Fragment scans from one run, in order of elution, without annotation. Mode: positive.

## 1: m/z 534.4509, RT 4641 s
419.4193;0.05
472.5606;0.06
474.3647;0.11
475.1190;0.15
476.3544;0.12
489.9617;0.12
491.1425;0.07
492.3223;0.10
498.7449;0.13
499.5289;0.06
515.8240;0.09
516.5259;1.00
517.4772;0.32

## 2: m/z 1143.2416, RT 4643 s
374.2991;0.04
606.6537;0.07
628.7917;0.04
660.5363;0.04
780.4619;0.06
783.0870;0.04
802.5284;0.04
805.9387;0.04
810.1232;0.05
819.2338;0.04
840.0903;0.04
891.8506;0.08
1022.7021;0.03
1027.0565;0.05
1045.2992;0.05
1049.2882;0.06
1063.9438;0.05
1083.3021;0.10
1084.0459;0.07
1085.2667;0.05
1086.3052;0.06
1087.0607;0.09
1108.0234;0.03
1111.3318;0.06
1112.5225;0.05
1115.3320;0.05
1125.4423;0.41
1126.4281;1.00

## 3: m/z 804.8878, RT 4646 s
183.9944;0.09
356.4042;1.00
745.6493;0.03
786.8650;0.11
787.8584;0.04

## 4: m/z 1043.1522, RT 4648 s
113.9955;0.10
145.1637;0.10
149.0928;0.08
152.8249;0.10
169.0540;0.09
184.0727;1.00
273.9832;0.09
408.6615;0.10
444.3990;0.09
558.9682;0.09
622.3160;0.10
622.7200;0.08
670.7216;0.11
710.6689;0.10
861.2735;0.10

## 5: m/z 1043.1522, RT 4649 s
467.2624;0.05
651.7635;0.08
791.7640;0.08
805.1254;0.06
811.1730;0.13
828.8556;0.06
830.8105;0.09
831.6161;0.11
835.8508;0.05
884.1442;0.06
884.9086;0.12
910.5465;0.06
918.9274;0.05
922.9321;0.07
942.0903;0.10
954.0936;0.06
975.9600;0.06
982.9484;0.47
987.3057;0.05
997.6437;0.14
1008.2324;0.10
1010.4064;0.05
1013.1927;0.12
1013.8529;0.06
1024.4097;0.06
1025.1428;0.90
1026.2279;1.00
1034.1216;0.11

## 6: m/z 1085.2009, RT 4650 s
94.0580;0.65
131.8400;0.47
169.1686;0.60
184.0727;1.00
214.0700;0.59
219.0991;0.42
233.9557;0.49
237.0226;0.57
260.3228;0.48
290.2046;0.60
441.4374;0.58
499.8718;0.47
586.4769;0.53
631.5533;0.54
690.3065;0.58
713.1369;0.60
771.3619;0.49
837.2579;0.58
1019.9520;0.56

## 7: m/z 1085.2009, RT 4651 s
576.6785;0.07
656.8851;0.09
662.6393;0.07
689.7769;0.06
700.8141;0.09
706.2571;0.10
775.0635;0.08
805.0399;0.10
837.7537;0.11
852.7533;0.06
868.8976;0.07
899.7052;0.08
920.8730;0.07
925.0181;0.07
964.1650;0.09
971.1960;0.07
973.4200;0.10
987.1682;0.08
1011.3027;0.09
1025.1849;0.19
1026.1687;0.14
1027.9733;0.07
1038.1581;0.09
1050.3240;0.10
1055.2064;0.08
1065.0404;0.15
1067.2318;0.81
1068.2769;1.00

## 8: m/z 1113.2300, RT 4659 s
491.6740;0.05
510.5706;0.04
536.6823;0.07
567.7657;0.07
624.2897;0.05
705.8589;0.04
831.7836;0.04
844.8521;0.04
853.2905;0.05
860.8145;0.10
921.6565;0.05
941.6901;0.05
953.9531;0.07
981.1832;0.06
995.0422;0.04
1000.7335;0.05
1009.1676;0.04
1025.1783;0.05
1026.1969;0.05
1039.2048;0.07
1043.5823;0.06
1053.1765;0.21
1055.1202;0.06
1071.3137;0.09
1077.3601;0.06
1083.4071;0.06
1095.2758;1.00
1096.5090;0.21

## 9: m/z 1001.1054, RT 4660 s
504.3914;0.11
512.1673;0.11
550.7145;0.10
610.7383;0.11
619.4839;0.11
628.0584;0.10
632.2493;0.12
673.8195;0.15
749.9380;0.11
751.7875;0.11
785.7423;0.10
809.9746;0.13
838.3203;0.11
843.2994;0.11
844.7981;0.14
859.5391;0.19
866.4662;0.27
915.8337;0.10
940.0847;0.11
941.1479;0.49
941.8616;0.21
943.0745;0.35
956.7803;0.13
964.9656;0.10
966.9473;0.24
983.1493;1.00
984.2943;0.98
992.2239;0.18

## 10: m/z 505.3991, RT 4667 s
221.9538;0.04
251.2001;0.05
281.2291;0.08
283.1708;0.15
297.2264;0.04
347.3725;0.03
411.4552;0.05
417.2695;0.06
420.4911;0.04
429.5258;0.04
431.3496;0.06
443.5373;0.05
445.3914;0.18
447.4075;0.16
459.5606;0.11
463.3953;0.04
469.5682;0.07
471.4669;0.04
477.6758;0.06
487.5134;1.00
488.4937;0.17
496.8632;0.27
497.5414;0.06

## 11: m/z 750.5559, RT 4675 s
184.0977;0.05
185.1777;0.05
359.4130;0.13
361.3405;0.23
364.3713;1.00
365.4235;0.11
366.3108;0.07
387.3669;0.47
390.3620;0.85
392.3964;0.38
533.4626;0.05
591.6349;0.06
594.8912;0.08
595.7881;0.59
596.8378;0.45
607.8124;0.05
609.6077;0.23
620.0139;0.05
626.6730;0.27
676.2593;0.12
690.6281;0.15
692.6829;0.13
707.6812;0.14
708.7878;0.05
716.0819;0.05
732.6670;0.92
733.7867;0.14
741.6632;0.09

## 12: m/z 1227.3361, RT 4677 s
339.3422;0.11
386.6869;0.08
395.4780;0.07
510.5107;0.12
545.6708;0.08
591.9380;0.11
638.6670;0.26
653.7379;0.13
666.8243;0.19
767.9801;0.09
770.9534;0.08
928.0834;0.18
934.0229;0.08
943.3643;0.08
983.0748;0.15
1001.2859;0.10
1011.8920;0.09
1096.2178;0.07
1110.3003;0.20
1111.2617;0.10
1166.1472;0.18
1167.2906;0.36
1192.0856;0.11
1192.7637;0.07
1195.5427;0.11
1209.3029;1.00
1210.0782;0.15
1220.7515;0.11

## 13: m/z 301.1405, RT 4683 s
114.9195;0.01
129.0121;0.01
135.1161;0.01
137.9996;0.01
173.1225;0.01
177.0675;0.01
192.1047;0.01
240.2312;0.12
240.9413;0.03
241.9429;0.02
245.0786;0.02
276.8161;0.01
277.8235;0.02
282.3148;0.05
283.2059;0.01
301.1402;1.00

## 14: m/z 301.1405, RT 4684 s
122.9921;0.07
157.1389;0.08
171.0267;0.12
183.2258;0.07
186.2321;0.11
190.9310;0.06
193.2354;0.04
198.1447;0.09
200.2071;0.05
215.1720;0.05
231.2680;0.07
239.2491;0.09
240.2846;0.90
241.1838;0.64
244.2849;0.09
245.3031;0.13
255.2411;0.13
257.2381;0.06
259.2416;0.07
266.2704;0.12
269.1520;0.07
273.1737;0.19
283.3036;1.00
284.3465;0.23

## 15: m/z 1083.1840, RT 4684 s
92.8827;0.04
106.8989;0.03
107.0835;0.04
115.0719;0.04
169.0217;0.05
174.1214;0.04
184.0726;0.44
262.1470;0.04
334.4073;0.05
340.4015;0.04
420.6692;0.05
459.6622;0.04
489.5236;0.05
540.9371;0.04
793.8226;0.04
838.4219;0.04
1083.1813;1.00

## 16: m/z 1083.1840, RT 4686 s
729.9829;0.07
742.2758;0.07
797.9435;0.07
798.9745;0.29
898.9199;0.09
923.0969;0.07
925.6288;0.09
953.0980;0.07
984.1156;0.11
985.1714;0.11
994.0410;0.08
1008.9907;0.12
1010.0306;0.07
1021.0255;0.08
1023.3510;0.25
1024.0508;0.13
1025.3893;0.12
1038.2675;0.15
1039.0823;0.06
1040.2328;0.07
1041.0901;0.08
1047.3279;0.16
1048.4943;0.22
1049.2906;0.07
1051.5504;0.11
1065.3948;0.80
1066.3741;1.00
1074.9309;0.07

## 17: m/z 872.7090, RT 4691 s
184.0386;1.00
575.6826;0.10
599.8123;0.06
601.7544;0.07
608.7220;0.05
629.7128;0.04
687.8085;0.08
689.7273;0.05
785.9098;0.03
798.9739;0.03
812.9275;0.18
813.8188;0.18
815.0208;0.09
830.2628;0.04
837.1753;0.04
855.0171;0.46
855.9678;0.23

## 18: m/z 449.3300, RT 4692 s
85.0820;0.10
99.1368;0.06
141.0171;0.42
142.0466;0.28
143.1327;0.11
149.0900;0.06
289.1438;0.23
290.1397;0.67
291.1314;0.67
299.2460;0.05
307.2272;0.08
308.2048;0.06
309.2663;0.26
323.2875;0.06
347.3887;0.05
373.4401;0.05
375.3751;0.05
389.2749;0.18
390.3217;0.05
391.2787;0.20
403.3085;0.05
408.1408;0.06
413.4497;0.12
414.3250;0.06
430.4714;0.08
431.3675;1.00
432.3982;0.26
433.2375;0.16

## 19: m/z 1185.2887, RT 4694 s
390.2125;0.07
598.6685;0.08
710.8389;0.05
726.5984;0.06
778.7954;0.07
836.9041;0.10
837.6108;0.05
971.1147;0.08
993.3622;0.06
999.2262;0.05
1001.4492;0.06
1040.9867;0.06
1056.0416;0.08
1069.3729;0.05
1084.3832;0.06
1100.1858;0.11
1112.8965;0.05
1124.2911;0.07
1125.2673;0.11
1127.2511;0.05
1129.9380;0.08
1132.5032;0.07
1141.4485;0.06
1144.3966;0.07
1149.4265;0.13
1150.7939;0.06
1167.6130;0.36
1168.4974;1.00

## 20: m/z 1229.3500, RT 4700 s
288.1960;0.08
360.3317;0.10
427.5147;0.07
593.1818;0.12
620.7655;0.12
669.3734;0.07
759.8224;0.06
809.0782;0.11
822.0980;0.06
883.7839;0.07
894.9188;0.27
904.9880;0.06
919.0535;0.06
934.9966;0.07
940.9362;0.06
945.8506;0.08
1038.8427;0.10
1075.2017;0.15
1104.5110;0.12
1157.3746;0.07
1167.3993;0.16
1172.0776;0.15
1176.6443;0.08
1180.7129;0.09
1183.3381;0.08
1199.5610;0.10
1211.5746;1.00
1212.5228;0.33

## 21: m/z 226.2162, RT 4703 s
100.1110;0.33
122.0738;0.04
141.1730;0.30
150.1072;0.30
155.1523;0.08
166.1243;1.00
167.1526;0.98
168.1201;0.05
169.2053;0.03
184.1652;0.08
184.9865;0.04
208.1946;0.42
209.2325;0.13
226.2126;0.35

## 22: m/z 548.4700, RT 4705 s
92.9491;0.48
95.0846;1.00
96.9726;0.55
109.1016;0.78
120.9949;0.74
123.1162;0.86
133.0858;0.67
135.1494;0.50
143.1084;0.48
182.9167;0.52
226.2093;0.58
291.1281;0.55
301.9390;0.47
302.8286;0.54
372.4509;0.61
532.6665;0.47

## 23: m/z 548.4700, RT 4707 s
305.2369;0.08
325.2652;0.05
361.2094;0.05
392.6513;0.05
409.0527;0.05
415.8876;0.05
417.2484;0.06
418.2343;0.07
422.2881;0.04
461.4368;0.08
463.3887;0.07
474.5630;0.08
475.5410;0.59
487.7833;0.09
488.5919;0.23
489.4792;0.18
490.4545;0.09
502.6776;0.06
503.5954;0.11
504.5607;0.09
506.6527;0.07
512.5419;0.07
513.5555;0.15
518.0698;0.05
530.5123;1.00
531.4866;0.93
532.4550;0.11
539.9620;0.13

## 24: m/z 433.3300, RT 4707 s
98.9840;1.00
208.9525;0.24
210.9495;0.33
212.9461;0.04
320.9192;0.07
322.9156;0.05

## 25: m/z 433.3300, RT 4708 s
127.0946;0.20
141.0886;0.24
149.0372;0.06
209.0404;0.09
210.9467;0.11
275.2429;0.33
289.1330;0.43
293.2159;0.10
307.3846;0.07
318.9810;0.14
320.9571;1.00
322.0470;0.07
322.9716;0.54
323.9727;0.07
343.1436;0.03
345.1388;0.03
348.2616;0.03
373.4272;0.08
375.3093;0.05
391.3058;0.05
397.4298;0.06
405.1935;0.03
415.3744;0.35
416.3046;0.24

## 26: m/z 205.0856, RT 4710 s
123.0600;0.05
149.1629;1.00
161.1783;0.10
162.0249;0.06
164.1205;0.40
168.9810;0.11
177.1584;0.14
187.1980;0.64
188.1276;0.14

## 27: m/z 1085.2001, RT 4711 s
473.6745;0.05
525.6868;0.10
567.3352;0.04
661.9545;0.04
715.7200;0.04
795.8804;0.05
820.1075;0.04
830.8141;0.05
831.9402;0.07
832.9811;0.07
894.9156;0.10
903.1146;0.08
923.1969;0.05
942.9281;0.04
951.7843;0.04
997.1570;0.07
1002.0790;0.08
1025.2128;0.21
1025.9995;0.05
1026.9520;0.08
1036.5892;0.10
1041.0752;0.08
1042.1112;0.08
1050.2819;0.08
1055.5504;0.05
1067.1692;0.78
1068.3239;1.00
1069.1384;0.08

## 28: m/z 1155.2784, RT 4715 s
489.1160;0.13
553.3116;0.14
577.2753;0.23
578.1202;0.13
620.5299;0.15
703.8585;0.20
747.9200;0.17
761.1343;0.13
846.6824;0.15
924.1263;0.12
941.0962;0.14
954.8451;0.11
965.0931;0.17
982.9102;0.12
996.3914;0.11
1014.4747;0.14
1042.2408;0.13
1059.3486;0.17
1067.8954;0.11
1093.3047;0.20
1096.3038;0.13
1097.1440;0.33
1111.8718;0.28
1113.4171;0.18
1125.4382;0.13
1137.3400;1.00
1138.2631;0.39
1148.9860;0.23

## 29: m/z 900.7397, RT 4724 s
184.0495;1.00
184.8428;0.07
504.6013;0.08
560.9550;0.05
574.8444;0.06
575.8367;0.05
579.6539;0.09
601.7908;0.12
603.6801;0.18
618.9002;0.06
627.0660;0.06
633.6614;0.07
636.4989;0.11
664.6509;0.05
759.8019;0.05
771.5563;0.05
780.4440;0.05
806.3702;0.06
812.8879;0.06
840.9360;0.42
841.8110;0.20
865.1439;0.12
865.8351;0.05
868.4054;0.10
878.0295;0.05
882.2224;0.15
882.9525;0.48
883.9995;0.49

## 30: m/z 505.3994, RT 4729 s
261.3104;0.04
281.1178;0.06
283.0936;0.16
311.3861;0.05
323.3674;0.05
343.1349;0.04
393.1764;0.09
403.4350;0.07
405.3032;0.05
415.1872;0.04
417.3612;0.08
428.3662;0.04
429.4145;0.06
431.1554;0.09
445.4424;0.16
447.2786;0.16
454.2688;0.04
459.3606;0.09
460.4362;0.06
461.3951;0.08
464.2670;0.04
469.4932;0.09
471.5269;0.04
475.5051;0.04
487.4491;1.00
488.4572;0.16
497.0284;0.49
505.4051;0.87

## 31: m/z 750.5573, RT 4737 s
184.1135;0.06
185.0880;0.05
235.2694;0.05
318.7520;0.04
355.1561;0.04
359.3948;0.12
361.3925;0.11
364.3927;1.00
365.4392;0.04
387.2925;0.45
390.3445;0.71
392.4142;0.28
495.4419;0.06
544.6857;0.04
578.1061;0.05
609.7040;0.09
626.7201;0.28
627.7492;0.09
652.8055;0.06
674.6229;0.06
690.5465;0.10
692.5055;0.06
714.7460;0.10
715.7566;0.10
732.1626;0.27
732.7905;0.69
733.6643;0.19
741.6414;0.08

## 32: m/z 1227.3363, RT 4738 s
514.7754;0.04
553.5442;0.04
809.9030;0.03
894.1499;0.03
908.8773;0.05
958.0734;0.04
960.0760;0.08
972.2615;0.03
1019.1494;0.03
1044.4489;0.04
1074.0990;0.04
1140.4304;0.03
1168.2830;0.04
1169.1415;0.03
1184.0353;0.04
1209.4248;0.24
1210.5150;1.00
1211.1516;0.04

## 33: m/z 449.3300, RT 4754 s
99.0765;0.08
141.1158;0.32
142.1264;0.34
165.0871;0.04
197.1265;0.05
245.1250;0.03
281.2529;0.03
288.3053;0.04
289.2726;0.20
290.1892;0.56
291.1836;0.56
301.2604;0.03
307.2734;0.10
308.3036;0.15
309.2642;0.16
373.1743;0.04
375.3291;0.06
389.4774;0.12
391.2630;0.10
393.2464;0.09
395.4090;0.04
403.4609;0.04
406.1807;0.10
414.3422;0.04
431.3891;1.00
432.4307;0.19
433.2119;0.15

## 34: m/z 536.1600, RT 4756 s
149.0446;0.41
167.0551;0.12
221.0837;0.09
223.0630;0.10
239.0942;0.06
281.0506;0.60
299.0612;1.00
341.0171;0.09
344.9756;0.11
359.0277;0.16
415.0357;0.58
417.8562;0.07
476.8691;0.16
503.1060;0.12

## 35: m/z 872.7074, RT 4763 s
184.0406;1.00
421.5011;0.04
504.4181;0.05
599.5798;0.04
687.8333;0.14
689.7097;0.04
752.8763;0.03
784.8790;0.03
798.7455;0.05
810.9380;0.04
813.0293;0.10
813.8107;0.12
814.8455;0.08
829.5165;0.04
836.9668;0.12
843.4535;0.06
854.9695;0.76
855.9377;0.16

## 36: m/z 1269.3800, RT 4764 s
550.4546;0.06
574.8425;0.05
622.2722;0.06
708.7319;0.30
898.2821;0.05
906.9095;0.05
935.2211;0.09
974.2163;0.06
1017.1844;0.05
1031.6366;0.16
1065.2084;0.05
1069.4731;0.05
1083.1595;0.06
1087.3988;0.05
1109.8840;0.07
1125.2040;0.09
1127.8127;0.05
1131.7092;0.05
1167.4741;0.05
1184.2455;0.06
1209.2977;0.09
1210.3551;0.19
1212.2808;0.13
1213.5759;0.07
1221.6310;0.09
1233.5082;0.11
1251.2229;0.39
1252.4886;1.00

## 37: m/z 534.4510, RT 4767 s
283.1777;0.07
385.2066;0.07
422.3344;0.07
449.4043;0.10
457.3652;0.06
461.3842;0.05
474.0085;0.19
474.9057;0.11
475.6775;0.08
476.4448;0.16
498.2981;0.06
499.2132;0.05
504.7724;0.07
516.5583;1.00
517.3872;0.45
525.4751;0.07

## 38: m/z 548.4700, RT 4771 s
295.2287;0.06
306.2372;0.06
323.3427;0.06
362.2292;0.15
387.3533;0.07
416.2042;0.07
419.4696;0.07
449.3827;0.11
460.4910;0.08
471.3475;0.10
472.4088;0.06
473.6617;0.12
475.5264;0.55
488.1299;0.34
489.2721;0.19
490.3995;0.14
502.7984;0.06
504.8616;0.11
506.6743;0.08
512.7601;0.08
513.4744;0.14
514.5118;0.07
520.5597;0.11
530.4642;1.00
531.3938;0.76
532.0151;0.07
532.8448;0.08
539.9998;0.20

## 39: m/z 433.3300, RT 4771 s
98.9839;1.00
208.9524;0.26
210.9491;0.35
212.9460;0.04
320.9181;0.08
322.9154;0.06
433.3251;0.03

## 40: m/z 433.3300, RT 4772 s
85.0697;0.07
99.1265;0.07
127.0317;0.26
141.1360;0.24
148.9738;0.07
209.0388;0.05
210.9690;0.13
274.0921;0.03
275.1491;0.42
289.2310;0.44
293.2373;0.10
307.2471;0.11
318.8489;0.15
319.8120;0.04
320.9156;1.00
321.9620;0.09
322.9157;0.73
323.9289;0.03
345.1298;0.04
373.3121;0.06
375.7473;0.06
415.4901;0.38
416.3681;0.25

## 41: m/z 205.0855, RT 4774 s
97.1162;0.07
107.0527;0.04
123.1014;0.30
145.1371;0.38
146.1410;0.06
147.0688;0.29
149.1510;1.00
164.0202;0.37
177.1187;0.53
187.1190;0.55
188.2123;0.14
196.9799;0.06
203.1786;0.04

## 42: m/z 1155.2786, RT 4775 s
529.6464;0.20
620.7589;0.23
650.4983;0.16
716.7849;0.14
762.3826;0.21
769.2817;0.18
813.7347;0.17
870.2072;0.26
883.9613;0.15
906.0564;0.23
909.1031;0.15
957.2659;0.24
967.7812;0.14
1033.3074;0.22
1039.1364;0.37
1053.7677;0.14
1057.3503;0.19
1060.5250;0.24
1065.5322;0.18
1095.1443;0.41
1095.9043;0.33
1097.1250;0.64
1097.8337;0.22
1107.1973;0.27
1112.9478;0.14
1121.5868;0.24
1137.2428;1.00
1138.1906;0.33

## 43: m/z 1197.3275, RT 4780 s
448.3553;0.14
463.2332;0.13
612.5205;0.18
644.0283;0.11
699.8602;0.12
812.1328;0.24
903.3955;0.21
915.4485;0.24
928.7677;0.16
1008.2930;0.19
1017.1129;0.14
1025.0847;0.15
1042.6190;0.12
1078.0267;0.11
1081.1221;0.12
1085.6614;0.29
1092.9487;0.12
1096.6251;0.11
1103.6488;0.12
1116.1473;0.15
1127.0165;0.15
1136.1539;0.21
1137.2671;0.54
1138.1388;0.21
1139.3328;0.39
1169.3921;0.14
1179.3643;1.00
1180.0334;0.15

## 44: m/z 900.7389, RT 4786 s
184.0083;1.00
577.9559;0.08
579.7171;0.07
601.7104;0.33
603.5650;0.09
618.7522;0.09
624.6740;0.05
627.6008;0.07
636.6112;0.11
643.5638;0.08
668.2481;0.05
715.8799;0.07
717.4567;0.06
786.8530;0.06
800.0752;0.08
805.8896;0.05
814.1547;0.05
826.9805;0.08
841.0981;0.27
842.0066;0.20
842.8319;0.07
854.8502;0.07
858.9623;0.09
862.4843;0.07
864.8439;0.07
882.3429;0.14
883.0435;0.58
883.9387;0.49

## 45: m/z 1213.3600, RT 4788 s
308.1361;0.02
483.5758;0.04
496.5882;0.03
593.1797;0.03
601.6444;0.02
644.5168;0.02
661.3319;0.02
747.6708;0.02
862.7681;0.02
874.9293;0.02
879.9376;0.02
912.0394;0.02
980.0270;0.02
1038.5709;0.03
1040.0795;0.02
1128.4595;0.03
1129.1252;0.02
1152.6971;0.02
1153.8103;0.05
1155.4963;0.01
1167.3036;0.02
1169.9241;0.02
1171.0280;0.01
1195.6647;0.18
1196.5142;0.06
1197.2355;0.04
1211.7825;0.02
1213.3708;1.00

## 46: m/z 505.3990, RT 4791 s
123.0160;0.03
193.1239;0.04
221.1035;0.03
269.2119;0.04
274.1646;0.03
281.2494;0.11
282.0710;0.07
283.1271;0.09
285.0829;0.04
299.8080;0.04
343.1954;0.06
377.3823;0.05
386.3776;0.04
415.3188;0.05
417.2090;0.12
428.3181;0.04
431.2915;0.07
443.4976;0.08
445.2600;0.17
446.3446;0.12
447.4309;0.22
461.1989;0.04
469.3500;0.18
470.2894;0.06
471.4233;0.06
487.4928;1.00
488.3629;0.19
497.0522;0.23

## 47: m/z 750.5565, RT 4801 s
361.4307;0.13
364.3307;0.68
365.4280;0.14
387.3509;0.72
390.4364;0.72
392.3241;0.37
497.3131;0.07
502.0163;0.07
564.9093;0.08
579.7626;0.08
609.7344;0.22
618.5588;0.07
626.7767;0.30
652.6788;0.11
661.6504;0.08
662.6632;0.17
663.5662;0.13
665.5356;0.08
676.8558;0.11
689.6918;0.07
690.6871;0.17
707.5419;0.18
714.4171;0.08
715.8097;0.12
720.9827;0.09
732.7366;1.00
733.6522;0.35
741.9808;0.07

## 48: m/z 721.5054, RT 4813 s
184.0451;0.27
437.3910;0.08
451.2101;0.08
461.4363;0.09
534.5983;0.08
560.4313;0.09
578.5631;0.13
580.7062;0.15
589.4857;0.08
591.6964;0.09
595.3928;0.22
597.5922;0.10
603.4573;0.09
606.6552;0.08
646.7910;0.08
647.6150;0.11
661.0718;0.16
661.7985;0.44
663.5012;0.32
668.4479;0.09
675.7042;0.13
685.6554;0.15
686.6659;0.09
689.8094;0.15
702.7891;0.30
703.7473;1.00
704.7518;0.29
705.6614;0.13

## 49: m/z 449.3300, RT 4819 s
85.0714;0.08
123.1202;0.07
141.0660;0.36
142.0995;0.24
143.0754;0.13
150.0381;0.05
275.2588;0.05
289.1005;0.23
290.1468;0.75
291.1717;0.57
307.2153;0.05
308.1693;0.22
309.2471;0.16
361.3969;0.06
365.3916;0.05
375.3336;0.05
385.3958;0.05
387.3896;0.07
389.3033;0.19
391.3472;0.25
392.4138;0.06
413.4344;0.10
414.3489;0.05
419.2141;0.06
431.4231;1.00
432.4398;0.32
433.0965;0.16
440.7664;0.07

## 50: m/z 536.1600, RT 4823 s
147.0651;0.03
149.0444;0.49
167.0549;0.15
221.0836;0.10
223.0629;0.11
225.0422;0.03
239.0941;0.07
281.0504;0.58
299.0610;1.00
320.9185;0.03
326.9647;0.04
341.0169;0.09
344.9753;0.21
359.0276;0.16
415.0354;0.47
417.8560;0.11
476.8689;0.11

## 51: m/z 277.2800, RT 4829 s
132.0730;0.32
146.1573;1.00
203.1027;0.04
221.0938;0.04
259.1838;0.15
260.1907;0.04
277.2806;0.04

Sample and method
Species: Homo sapiens
Mass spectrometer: LTQ Orbitrap Velos
Time: 24 h
Material: primary lung fibroblasts
Treatment: icMERS-CoV infection
Method: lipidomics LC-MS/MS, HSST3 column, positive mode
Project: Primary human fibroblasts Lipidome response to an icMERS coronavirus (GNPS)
